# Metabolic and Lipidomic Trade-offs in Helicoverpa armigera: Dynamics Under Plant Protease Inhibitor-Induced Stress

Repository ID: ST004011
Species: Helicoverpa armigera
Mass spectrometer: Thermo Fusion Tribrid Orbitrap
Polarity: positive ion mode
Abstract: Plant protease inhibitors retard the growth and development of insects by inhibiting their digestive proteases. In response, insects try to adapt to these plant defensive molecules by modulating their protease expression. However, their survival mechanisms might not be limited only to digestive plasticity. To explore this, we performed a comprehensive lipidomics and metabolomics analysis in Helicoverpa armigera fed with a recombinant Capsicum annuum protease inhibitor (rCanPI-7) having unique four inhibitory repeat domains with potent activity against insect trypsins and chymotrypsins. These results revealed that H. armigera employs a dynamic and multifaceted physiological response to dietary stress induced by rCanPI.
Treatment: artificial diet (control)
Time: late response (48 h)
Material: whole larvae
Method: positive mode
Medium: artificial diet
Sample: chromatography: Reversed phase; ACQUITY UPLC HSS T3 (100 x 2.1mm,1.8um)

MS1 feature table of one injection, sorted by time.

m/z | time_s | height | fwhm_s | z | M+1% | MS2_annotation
592.566 | 745 | 1.7e6 | 13 | 1 | 42 |
1186.018 | 747 | 5.8e6 | 9 | 1 | 73 |
586.540 | 747 | 4.8e6 | 9 | 1 | 34 | DG 32:0, C35H68O5 [M+NH4]+
551.503 | 747 | 2.7e6 | 11 | 1 | 36 |
574.556 | 747 | 1.8e6 | 15 | 1 | 40 |
678.567 | 747 | 1.6e6 | 13 | 1 | 44 | C41H72O6 [M+NH4]+
580.566 | 747 | 1.5e6 | 15 | 1 | 35 |
688.609 | 747 | 1.3e6 | 15 | 1 | 52 |
592.530 | 747 | 1.2e6 | 18 | 1 | 52 |
1181.064 | 747 | 1.1e6 | 6 | 1 | 85 |
596.598 | 749 | 7.9e7 | 13 | 1 | 42 | C38H78NO3+
612.556 | 749 | 5.5e7 | 13 | 1 | 40 | DG 34:1, C37H70O5 [M+NH4]+
757.622 | 749 | 1.4e7 | 23 | 1 | 47 | SM 38:2;O2, C43H85N2O6P [M+H]+
617.511 | 749 | 1.1e7 | 13 | 1 | 40 | C37H70NaO5+
577.519 | 749 | 3.1e6 | 13 | 1 | 42 | C37H69O4+
595.530 | 749 | 2.3e6 | 13 | 1 | 32 | C37H71O5+
313.273 | 749 | 1.9e6 | 13 | 1 | 21 | C19H37O3+
732.590 | 751 | 1.1e7 | 15 | 1 | 48 |
339.289 | 751 | 4.2e6 | 15 | 1 | 22 | C21H39O3+
603.534 | 751 | 3.0e6 | 13 | 1 | 38 | C39H71O4+
621.545 | 751 | 2.0e6 | 13 | 1 | 48 |
756.590 | 752 | 2.9e7 | 14 | 1 | 46 | C43H83NO7P+
770.606 | 752 | 4.2e6 | 18 | 1 | 52 |
778.573 | 752 | 1.6e6 | 18 | 1 | 49 | C43H82NNaO7P+
638.572 | 754 | 8.3e7 | 14 | 1 | 43 | DG 36:2, C39H72O5 [M+NH4]+
622.613 | 754 | 1.3e7 | 16 | 1 | 46 | C40H80NO3+
800.616 | 754 | 1.0e7 | 30 | 1 | 47 | C45H86NO8P [M+H]+
777.648 | 754 | 8.7e6 | 16 | 1 | 48 |
782.666 | 754 | 3.5e6 | 11 | 1 | 50 |
643.527 | 756 | 9.5e6 | 16 | 1 | 46 |
612.592 | 756 | 4.6e6 | 12 | 1 | 42 |
747.638 | 756 | 2.4e6 | 16 | 1 | 50 | SM 37:0;O2, C42H87N2O6P [M+H]+
664.588 | 756 | 2.1e6 | 11 | 1 | 43 | DG 38:3, C41H74O5 [M+NH4]+
582.582 | 756 | 1.1e6 | 11 | 1 | 40 |
758.605 | 758 | 1.4e7 | 14 | 1 | 48 |
618.582 | 759 | 3.0e6 | 11 | 1 | 52 |
629.555 | 759 | 1.1e6 | 25 | - | - |
788.616 | 763 | 3.6e8 | 20 | 1 | 48 | C44H86NO8P [M+H]+
763.605 | 763 | 3.9e6 | 18 | 1 | 26 |
594.582 | 763 | 3.4e6 | 14 | 1 | 39 |
789.576 | 763 | 1.4e6 | 18 | 1 | 21 |
810.598 | 765 | 1.9e7 | 18 | 1 | 50 | C44H86NNaO8P+
772.622 | 765 | 1.1e7 | 22 | 1 | 48 | C44H87NO7P+
801.648 | 765 | 1.0e7 | 16 | 1 | 52 |
878.586 | 765 | 2.5e6 | 18 | 1 | 53 |
788.660 | 765 | 1.7e6 | 20 | 1 | 39 |
746.606 | 765 | 1.2e6 | 18 | 1 | 50 |
626.572 | 765 | 1.2e6 | 11 | 1 | 51 | DG 35:1, C38H72O5 [M+NH4]+
811.100 | 765 | 1.2e6 | 14 | - | - |
628.551 | 768 | 2.7e6 | 23 | - | - | TG 34:0, C37H70O6 [M+NH4]+
759.637 | 770 | 3.2e7 | 18 | 1 | 46 | SM 38:1;O2, C43H87N2O6P [M+H]+
781.620 | 770 | 3.0e6 | 13 | 1 | 43 | C43H87N2O6P [M+Na]+
654.567 | 772 | 3.7e6 | 13 | 1 | 48 | C39H72O6 [M+NH4]+
836.614 | 772 | 1.3e6 | 39 | 1 | 52 |
696.592 | 774 | 2.7e6 | 13 | 1 | 53 |
594.545 | 774 | 2.1e6 | 22 | 1 | 41 | C37H72NO4+
840.647 | 774 | 2.0e6 | 18 | 1 | 47 |
626.608 | 774 | 1.5e6 | 13 | 1 | 45 |
771.637 | 774 | 1.1e6 | 20 | - | - | SM 39:2;O2, C44H87N2O6P [M+H]+
638.608 | 776 | 1.7e6 | 13 | 1 | 43 | C40H80NO4+
680.582 | 776 | 1.3e6 | 13 | 1 | 39 |
593.598 | 776 | 1.1e6 | 11 | 1 | 37 |
814.632 | 777 | 2.3e7 | 34 | 1 | 52 | C46H88NO8P [M+H]+
614.572 | 777 | 9.3e6 | 11 | 1 | 40 | DG 34:0, C37H72O5 [M+NH4]+
619.527 | 777 | 6.7e6 | 15 | 1 | 44 |
579.535 | 777 | 4.8e6 | 13 | 1 | 44 | C37H71O4+
791.662 | 777 | 2.2e6 | 17 | 1 | 55 |
878.745 | 777 | 1.5e6 | 13 | 1 | 52 |
758.222 | 777 | 1.1e6 | 11 | 1 | 64 |
928.760 | 777 | 1.0e6 | 17 | 1 | 64 |
640.588 | 779 | 1.4e7 | 11 | 1 | 44 | DG 36:1, C39H74O5 [M+NH4]+
904.760 | 779 | 5.1e6 | 13 | 1 | 58 | C55H98O8 [M+NH4]+
645.543 | 779 | 3.5e6 | 15 | 1 | 47 |
930.776 | 781 | 4.0e6 | 17 | 1 | 64 | C57H104NO8+
760.621 | 781 | 2.4e6 | 13 | 1 | 45 |
909.716 | 781 | 2.3e6 | 19 | 1 | 54 |
761.650 | 783 | 5.0e6 | 33 | 1 | 51 |
935.731 | 783 | 1.5e6 | 21 | 1 | 68 |
784.622 | 783 | 1.3e6 | 13 | 1 | 55 | C45H86NO7P [M+H]+
666.603 | 785 | 2.9e6 | 15 | 1 | 46 | DG 38:2, C41H76O5 [M+NH4]+
624.629 | 787 | 2.6e7 | 15 | 1 | 45 |
656.582 | 787 | 2.8e6 | 17 | 1 | 48 | TG 36:0, C39H74O6 [M+NH4]+
640.624 | 787 | 2.4e6 | 15 | 1 | 48 | C40H82NO4+
802.632 | 794 | 5.6e6 | 17 | 1 | 49 | PC 37:1, C45H88NO8P [M+H]+
803.664 | 794 | 3.6e6 | 21 | 1 | 55 |
647.435 | 794 | 2.1e6 | 8 | - | - |
773.653 | 794 | 2.0e6 | 15 | 1 | 47 | C44H90N2O6P+
647.427 | 794 | 1.7e6 | 10 | 1 | 44 |
887.730 | 794 | 1.7e6 | 10 | 1 | 55 |
462.145 | 794 | 1.6e6 | 486 | - | - |
647.459 | 796 | 1.9e8 | 10 | 1 | 45 |
885.715 | 796 | 3.6e6 | 13 | 1 | 50 |
698.608 | 796 | 3.0e6 | 13 | 1 | 50 |
911.731 | 798 | 1.1e7 | 15 | 1 | 64 |
880.760 | 798 | 5.4e6 | 13 | 1 | 55 |
906.776 | 800 | 1.7e7 | 13 | 1 | 61 |
814.670 | 800 | 4.7e6 | 11 | 1 | 65 |
785.653 | 800 | 3.2e6 | 17 | 1 | 49 | SM 40:2;O2, C45H89N2O6P [M+H]+
939.761 | 800 | 2.7e6 | 17 | 1 | 65 |
932.791 | 802 | 9.5e6 | 13 | 1 | 65 | C57H106NO8+
937.746 | 802 | 4.9e6 | 17 | 1 | 56 |
805.680 | 802 | 2.3e6 | 17 | 1 | 50 |
642.603 | 804 | 7.0e6 | 9 | 1 | 44 | DG 36:0, C39H76O5 [M+NH4]+
647.557 | 804 | 3.4e6 | 13 | 1 | 46 |
607.566 | 804 | 3.0e6 | 9 | 1 | 37 |
834.718 | 804 | 1.4e6 | 19 | 1 | 58 |
832.241 | 804 | 1.2e6 | 11 | 1 | 68 |
860.734 | 806 | 4.3e6 | 17 | 1 | 58 |
668.619 | 806 | 1.4e6 | 11 | 1 | 45 | DG 38:1, C41H78O5 [M+NH4]+
886.749 | 807 | 7.0e6 | 17 | 1 | 60 |
696.614 | 807 | 1.4e6 | 11 | 1 | 46 | C42H78O6 [M+NH4]+
798.637 | 807 | 1.4e6 | 39 | 1 | 54 | PC O-38:3, C46H88NO7P [M+H]+
865.689 | 807 | 1.1e6 | 15 | 1 | 53 |
912.765 | 809 | 1.5e7 | 13 | 1 | 61 |
917.720 | 809 | 4.3e6 | 11 | 1 | 70 |
891.705 | 809 | 1.9e6 | 17 | 1 | 55 |
684.614 | 811 | 1.9e6 | 13 | 1 | 50 | TG 38:0, C41H78O6 [M+NH4]+
699.595 | 813 | 1.7e6 | 13 | 1 | 47 |
874.750 | 819 | 2.4e6 | 17 | 1 | 60 |
774.638 | 819 | 1.1e6 | 23 | 1 | 46 | C44H89NO7P+
936.821 | 819 | 1.1e6 | 34 | 1 | 62 | C57H110NO8+
787.669 | 821 | 1.2e6 | 23 | 1 | 74 |
816.647 | 822 | 7.5e6 | 23 | 1 | 53 | C46H90NO8P [M+H]+
867.705 | 822 | 3.4e6 | 17 | 1 | 60 |
862.749 | 824 | 1.4e7 | 19 | 1 | 61 |
836.734 | 824 | 3.5e6 | 19 | 1 | 54 |
782.645 | 824 | 2.2e6 | 10 | 1 | 54 |
888.766 | 826 | 6.4e7 | 15 | 1 | 61 | C55H102NO7+
893.720 | 826 | 9.6e6 | 21 | 1 | 62 |
919.735 | 826 | 8.5e6 | 17 | 1 | 64 |
941.793 | 826 | 1.9e6 | 13 | 1 | 49 |
914.781 | 828 | 5.7e7 | 13 | 1 | 64 |
812.655 | 832 | 9.4e7 | 13 | 1 | 57 |
795.629 | 832 | 6.5e6 | 13 | 1 | 63 |
817.610 | 832 | 5.0e6 | 13 | 1 | 67 |
839.666 | 832 | 2.3e6 | 13 | 1 | 55 |
850.750 | 832 | 1.6e6 | 13 | 1 | 55 |
876.765 | 834 | 5.2e6 | 15 | 1 | 57 |
838.750 | 836 | 2.4e6 | 13 | 1 | 65 |
800.653 | 836 | 2.2e6 | 29 | 1 | 49 |
902.780 | 836 | 1.8e6 | 16 | 1 | 68 |
712.645 | 836 | 1.1e6 | 11 | 1 | 53 | TG 40:0, C43H82O6 [M+NH4]+
764.676 | 837 | 2.7e6 | 11 | 1 | 46 |
842.663 | 839 | 1.9e6 | 27 | 1 | 53 | PC 40:2, C48H92NO8P [M+H]+
816.707 | 841 | 4.8e6 | 16 | 1 | 56 |
790.691 | 841 | 2.1e6 | 20 | 1 | 52 |
772.649 | 841 | 1.5e6 | 11 | 1 | 61 |
890.781 | 843 | 1.6e8 | 14 | 1 | 59 | C55H104NO7+
864.765 | 843 | 3.1e7 | 16 | 1 | 59 | C53H102NO7+
895.735 | 843 | 1.4e7 | 24 | 1 | 59 |
869.721 | 843 | 3.1e6 | 26 | 1 | 57 |
860.734 | 843 | 2.5e6 | 13 | 1 | 53 |
886.751 | 843 | 2.5e6 | 14 | 1 | 64 | C53H101NNaO7+
916.796 | 845 | 9.9e7 | 14 | 1 | 66 |
921.751 | 845 | 9.1e6 | 22 | 1 | 68 |
943.808 | 845 | 2.2e6 | 20 | 1 | 39 |
890.730 | 845 | 1.3e6 | 11 | 1 | 74 |
868.739 | 846 | 5.5e6 | 14 | 1 | 57 | TG 52:6, C55H94O6 [M+NH4]+
894.754 | 848 | 4.2e6 | 13 | 1 | 47 |
842.723 | 848 | 3.2e6 | 16 | 1 | 63 |
778.692 | 850 | 1.9e6 | 14 | 1 | 53 | TG 45:2, C48H88O6 [M+NH4]+
672.596 | 850 | 1.4e6 | 11 | 1 | 46 |
884.735 | 850 | 1.1e6 | 13 | 1 | 61 | C53H99NNaO7+
904.796 | 852 | 3.7e6 | 16 | 1 | 64 |
878.781 | 852 | 3.5e6 | 20 | 1 | 59 | C54H104NO7+
892.795 | 854 | 1.2e8 | 23 | 1 | 58 |
866.780 | 854 | 1.9e7 | 14 | 1 | 61 | C53H104NO7+
897.751 | 854 | 1.2e7 | 11 | 1 | 60 |
923.766 | 854 | 6.8e6 | 14 | 1 | 54 |
882.755 | 854 | 5.5e6 | 9 | 1 | 70 | TG 53:6, C56H96O6 [M+NH4]+
830.723 | 854 | 4.1e6 | 13 | 1 | 55 | TG 49:4, C52H92O6 [M+NH4]+
804.707 | 854 | 2.3e6 | 13 | 1 | 55 | TG 47:3, C50H90O6 [M+NH4]+
871.736 | 854 | 2.0e6 | 7 | 1 | 61 |
740.676 | 854 | 1.2e6 | 11 | 1 | 54 |
856.739 | 855 | 8.7e6 | 12 | 1 | 55 | TG 51:5, C54H94O6 [M+NH4]+
766.692 | 855 | 7.0e6 | 11 | 1 | 53 |
862.749 | 855 | 6.5e6 | 14 | 1 | 57 |
797.663 | 855 | 2.0e6 | 7 | 1 | 53 |
823.679 | 855 | 1.5e6 | 20 | 1 | 55 |
795.717 | 855 | 1.0e6 | 11 | - | - | C48H95N2O6+
792.707 | 857 | 3.2e7 | 14 | 1 | 55 |
818.723 | 859 | 2.5e7 | 16 | 1 | 57 |
849.694 | 859 | 2.1e6 | 14 | 1 | 58 |
844.739 | 861 | 7.0e7 | 14 | 1 | 59 | TG 50:4, C53H94O6 [M+NH4]+
918.811 | 861 | 6.6e7 | 20 | 1 | 66 |
847.748 | 861 | 2.7e6 | 12 | - | - | C52H99N2O6+
896.770 | 863 | 2.9e8 | 12 | 1 | 61 | TG 54:6, C57H98O6 [M+NH4]+
870.754 | 863 | 8.4e7 | 12 | 1 | 62 |
880.718 | 863 | 2.9e6 | 11 | 1 | 74 |
875.710 | 863 | 2.5e6 | 12 | 1 | 59 |
923.783 | 863 | 2.0e6 | 9 | 1 | 52 |
901.725 | 864 | 8.2e6 | 12 | 1 | 67 |
780.708 | 864 | 4.1e6 | 10 | 1 | 50 | TG 45:1, C48H90O6 [M+NH4]+
906.811 | 864 | 2.9e6 | 12 | 1 | 68 |
944.828 | 864 | 2.7e6 | 14 | 1 | 86 | C59H110NO7+
886.750 | 864 | 2.3e6 | 10 | 1 | 68 |
880.796 | 864 | 1.1e6 | 12 | 1 | 72 |
896.728 | 864 | 1.0e6 | 11 | - | - |
806.723 | 868 | 9.8e6 | 11 | 1 | 57 | TG 47:2, C50H92O6 [M+NH4]+
700.628 | 870 | 2.3e8 | 9 | 1 | 46 |
